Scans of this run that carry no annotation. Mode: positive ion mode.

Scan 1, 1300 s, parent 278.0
1. 277.9		100
2. 276.2		24

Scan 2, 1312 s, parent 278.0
1. 278.1		100
2. 276.0		31
3. 276.3		15

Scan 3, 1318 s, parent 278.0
1. 278.0		100
2. 276.2		10
3. 276.0		6

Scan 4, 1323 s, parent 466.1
1. 465.2		100
2. 465.9		92
3. 466.1		69

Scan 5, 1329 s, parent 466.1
1. 464.1		100

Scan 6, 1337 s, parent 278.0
1. 276.0		100
2. 278.0		29

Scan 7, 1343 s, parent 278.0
1. 278.0		100
2. 276.1		58
3. 278.1		22

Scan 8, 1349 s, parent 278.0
1. 278.0		100
2. 276.1		18
3. 278.1		12

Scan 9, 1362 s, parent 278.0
1. 278.0		100
2. 276.1		48
3. 276.2		5

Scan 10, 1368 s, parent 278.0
1. 278.1		100
2. 277.8		76
3. 276.1		57

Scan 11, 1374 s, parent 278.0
1. 278.1		100
2. 276.1		66

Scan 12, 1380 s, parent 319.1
1. 317.2		100
2. 318.9		13
3. 319.0		12

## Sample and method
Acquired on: Amazon SL (Bruker Daltonics amaZon series)
Method: LC-MS/MS MRM positive mode, ion trap
Run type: blank
Project: Quantification and validation (MRM) of analysis - compounds isolated from Heteropterys umbellata (Malpighiaceae)
Keywords: Malpighiaceae, Plants, Heteropterys umbellata, Quantification, MRM
